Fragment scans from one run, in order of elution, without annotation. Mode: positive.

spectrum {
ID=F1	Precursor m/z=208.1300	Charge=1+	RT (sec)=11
Mass|height
84.9598|100
96.1054|3
102.9705|19
120.9810|6
125.9863|21
139.9819|4
143.9967|51
149.0598|38
149.1080|3
157.9937|4
167.9771|4
170.9957|3
184.9701|20
185.9874|7
199.8410|3
203.9379|5
208.1337|27
}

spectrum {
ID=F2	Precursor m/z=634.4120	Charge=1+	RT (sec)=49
Mass|height
70.0655|3
79.0685|2
86.0964|11
100.8994|3
103.8654|3
146.0598|17
147.0632|4
159.0917|3
188.0706|100
189.0744|28
190.0757|4
205.0974|54
206.0997|18
227.0784|10
245.0346|5
261.0541|7
265.0471|6
279.0660|4
286.1387|3
335.2369|3
402.0268|3
431.1086|4
431.1625|4
447.1340|6
449.1393|3
451.1235|4
}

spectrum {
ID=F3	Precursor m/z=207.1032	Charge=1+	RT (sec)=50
Mass|height
118.0653|4
119.0684|8
131.0684|1
132.0807|1
133.0841|5
143.0683|1
144.0812|3
145.0842|13
146.0599|22
146.0861|1
147.0633|72
148.0661|8
159.0916|2
160.0952|9
171.0634|5
188.0705|3
189.0737|100
190.0761|18
}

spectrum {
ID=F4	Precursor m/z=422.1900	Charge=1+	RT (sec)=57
Mass|height
70.0654|2
72.0811|3
81.0335|1
86.0965|3
118.0650|1
132.0806|1
132.1019|1
144.0807|3
146.0600|19
147.0636|1
159.0916|3
188.0706|100
189.0740|6
198.1132|2
205.0972|27
206.1005|2
208.0603|3
238.0709|1
244.1169|2
339.1541|3
387.1775|2
}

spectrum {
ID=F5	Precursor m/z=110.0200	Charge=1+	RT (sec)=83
Mass|height
56.9652|10
60.0449|1
70.0127|2
72.9374|2
77.9989|6
79.0180|19
82.0652|1
86.0064|3
87.0041|100
88.0042|4
88.0231|12
90.9479|2
96.0093|14
97.0095|3
105.0033|2
}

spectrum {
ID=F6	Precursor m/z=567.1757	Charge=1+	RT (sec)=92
Mass|height
56.0477|2
56.9651|2
57.0748|2
64.0863|2
66.0691|2
70.8821|2
92.8927|2
99.0110|2
103.8674|2
116.0019|3
134.0131|5
142.0174|9
142.1287|2
160.0280|14
192.0332|9
206.0489|14
259.0751|100
260.0566|3
260.0809|5
275.2816|3
277.0858|66
303.0663|3
316.1783|2
340.7972|2
344.1277|13
360.9695|3
460.6758|2
479.1960|3
523.1833|2
567.1769|3
}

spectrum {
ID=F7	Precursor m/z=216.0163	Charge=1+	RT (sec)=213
Mass|height
137.0169|1
161.0467|1
165.0118|11
166.0196|24
167.0227|1
216.0166|100
}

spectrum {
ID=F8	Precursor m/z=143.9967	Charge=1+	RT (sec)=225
Mass|height
56.9652|11
70.0128|11
79.0180|81
80.0160|1
81.0144|1
84.9598|100
86.0965|3
88.0232|53
90.0196|1
97.0077|3
97.0283|3
98.0600|1
98.0965|3
102.9703|24
116.0020|1
120.0235|4
120.9808|12
121.9662|6
122.0192|27
125.9862|1
128.1070|2
134.0126|1
143.9971|2
}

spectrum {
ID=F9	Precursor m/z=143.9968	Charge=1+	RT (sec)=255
Mass|height
56.9652|13
60.9580|1
62.9294|1
70.0128|12
79.0180|100
81.0144|2
84.9598|95
86.0966|3
88.0232|64
90.0195|2
91.0273|1
97.0074|2
97.0285|3
98.0601|1
98.0965|5
102.9702|24
120.0236|3
120.9808|11
121.9662|9
122.0192|26
128.1068|1
134.0128|2
138.9914|1
143.9964|2
}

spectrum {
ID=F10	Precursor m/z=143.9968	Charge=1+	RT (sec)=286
Mass|height
56.9653|12
62.9294|1
70.0129|13
79.0181|100
80.0160|1
81.0145|2
84.9599|53
86.0966|2
88.0233|66
91.0280|2
97.0080|1
97.0285|3
98.0965|2
102.9703|12
120.9810|5
121.9662|8
122.0194|14
134.0127|1
}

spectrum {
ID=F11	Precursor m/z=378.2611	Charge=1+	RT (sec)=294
Mass|height
57.0703|2
71.9722|2
120.8756|2
121.9710|2
183.9284|2
294.1699|2
294.2441|3
359.2763|8
360.2887|13
361.2953|7
378.2624|100
}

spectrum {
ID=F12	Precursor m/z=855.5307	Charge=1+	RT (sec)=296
Mass|height
393.2067|1
411.2228|4
429.2319|5
447.2492|100
448.2521|12
465.2524|38
466.2553|4
485.3014|2
}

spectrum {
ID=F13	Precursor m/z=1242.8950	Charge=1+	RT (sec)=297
Mass|height
147.1175|1
159.1170|2
199.1483|2
209.1331|1
213.1643|3
227.1434|2
227.1790|1
241.1963|1
245.1538|3
247.1693|1
259.1696|1
261.1841|1
319.2420|4
337.2525|6
355.2636|100
356.2670|10
373.2741|64
374.2778|5
391.2848|4
426.3217|26
427.3244|2
}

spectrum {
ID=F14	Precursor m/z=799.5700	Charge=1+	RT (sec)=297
Mass|height
81.0701|2
95.0855|1
105.0701|2
107.0856|2
119.0855|2
133.1014|2
145.1015|3
147.1169|2
157.1011|1
159.1168|4
185.1328|2
193.1225|2
199.1481|4
209.1328|2
213.1640|5
215.1804|2
227.1438|3
227.1800|3
241.1949|3
245.1537|5
247.1691|2
261.1853|2
273.1843|1
319.2430|5
337.2524|6
355.2637|100
356.2674|11
373.2742|40
374.2783|5
392.1850|6
}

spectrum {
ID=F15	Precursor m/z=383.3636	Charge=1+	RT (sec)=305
Mass|height
57.0703|2
67.0545|2
69.0702|8
72.0811|2
81.0700|12
83.0856|2
84.0809|7
86.0966|100
87.0998|2
93.0700|2
95.0856|11
97.1013|2
103.1230|12
105.0701|2
107.0854|8
109.1014|10
111.0440|2
119.0852|2
121.1012|5
133.1013|3
135.1167|5
145.1006|2
147.1170|3
149.1329|3
159.1167|2
163.1485|2
173.1325|2
175.1471|2
201.1637|2
215.1801|5
229.1956|2
348.2887|2
348.3262|9
365.3538|90
366.3571|9
383.3671|55
}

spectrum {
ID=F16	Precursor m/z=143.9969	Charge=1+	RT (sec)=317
Mass|height
56.9653|11
62.9295|3
70.0129|12
79.0181|100
81.0145|2
84.9599|28
86.0966|2
88.0233|64
91.0281|1
97.0285|3
98.0965|3
100.0330|1
102.9703|7
103.9557|3
120.9808|3
121.9662|26
122.0194|8
}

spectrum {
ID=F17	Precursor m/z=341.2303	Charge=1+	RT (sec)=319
Mass|height
71.0495|63
80.9483|75
95.0858|77
119.0772|72
323.2408|100
}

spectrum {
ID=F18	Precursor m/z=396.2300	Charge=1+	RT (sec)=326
Mass|height
54.9927|4
62.9823|5
69.0700|5
84.0807|18
95.0853|3
104.9187|3
107.0857|3
109.1010|5
129.9879|5
135.1179|3
155.0099|6
224.2377|100
225.2402|5
230.0724|3
242.2478|48
360.2513|98
361.2528|6
378.2413|26
}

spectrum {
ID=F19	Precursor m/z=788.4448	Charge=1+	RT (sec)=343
Mass|height
92.8870|5
129.9233|4
137.0597|100
141.0175|10
151.0749|8
161.0601|9
177.0915|49
191.1066|18
257.1483|4
279.0880|5
401.3443|7
488.5433|4
}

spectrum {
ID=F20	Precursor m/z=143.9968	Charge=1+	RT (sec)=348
Mass|height
56.9653|13
62.9295|5
70.0129|12
79.0181|100
80.0160|1
81.0145|2
84.9599|26
86.0967|2
88.0233|68
90.0195|1
97.0283|3
98.0965|3
102.9703|6
103.9555|2
120.9809|3
121.9662|28
122.0193|5
}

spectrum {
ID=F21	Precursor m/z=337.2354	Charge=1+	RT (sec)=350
Mass|height
62.0604|6
73.0919|5
76.0397|8
81.0701|10
89.0600|6
91.0539|7
93.0697|9
109.1011|5
114.9969|5
135.0591|7
138.0003|6
140.0689|9
195.1171|6
196.1342|7
214.1440|9
222.2783|6
223.1298|9
303.3180|6
337.2347|100
}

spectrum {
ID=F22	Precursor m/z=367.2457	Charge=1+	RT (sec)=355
Mass|height
67.0524|2
90.9769|32
329.9616|2
367.2460|100
}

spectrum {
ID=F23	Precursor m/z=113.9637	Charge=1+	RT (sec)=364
Mass|height
62.0240|3
68.0499|4
69.0338|1
70.0289|1
70.0653|1
71.0294|100
72.0810|1
72.9374|20
79.0543|2
80.0346|26
86.0714|3
90.0008|4
90.9477|8
91.0011|5
96.0636|2
96.0805|2
97.0649|1
100.0244|5
108.9583|1
113.9639|3
}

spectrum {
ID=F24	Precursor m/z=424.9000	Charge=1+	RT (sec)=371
Mass|height
58.0438|1
80.9478|2
85.0284|2
86.0963|2
90.9767|100
110.9996|1
220.9347|64
288.9214|33
362.1347|1
}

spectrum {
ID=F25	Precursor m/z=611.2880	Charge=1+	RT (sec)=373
Mass|height
50.0416|4
61.0052|4
89.0595|11
184.1232|5
204.1831|5
238.1135|6
264.7081|5
285.1174|5
311.1382|100
317.2061|20
319.2042|5
586.0116|6
611.2870|34
}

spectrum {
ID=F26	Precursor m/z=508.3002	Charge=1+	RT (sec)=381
Mass|height
90.9767|36
158.9643|18
211.1541|4
233.1925|4
336.2908|5
400.9100|5
508.3027|100
}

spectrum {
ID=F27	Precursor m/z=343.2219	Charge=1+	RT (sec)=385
Mass|height
105.0336|9
106.0368|1
163.0754|12
164.0788|1
343.2223|100
}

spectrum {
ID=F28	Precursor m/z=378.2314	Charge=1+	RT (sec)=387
Mass|height
80.9481|2
225.0795|2
243.0903|22
261.1005|11
319.1940|36
320.1969|5
337.2048|100
338.2083|10
355.2159|50
356.2194|6
378.2282|3
}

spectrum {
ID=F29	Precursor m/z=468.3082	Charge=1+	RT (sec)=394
Mass|height
64.9780|1
93.9180|1
128.9537|3
188.0684|13
218.7565|1
302.2460|1
321.2399|8
450.2963|1
468.3087|100
}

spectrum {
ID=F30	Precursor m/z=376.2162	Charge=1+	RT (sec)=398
Mass|height
66.9202|1
80.9481|3
84.8797|2
90.9769|7
247.0847|2
335.1891|89
336.1928|9
341.2068|4
353.2002|100
354.2030|10
}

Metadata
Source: Homo sapiens
Mass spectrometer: Q Exactive
Preparation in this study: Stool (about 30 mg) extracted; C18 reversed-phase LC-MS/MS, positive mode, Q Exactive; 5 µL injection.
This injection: method: C18 reversed-phase, positive mode, Q Exactive; material: feces; clinical group: inflammatory bowel disease
Dataset: SEED - Hyperbaric
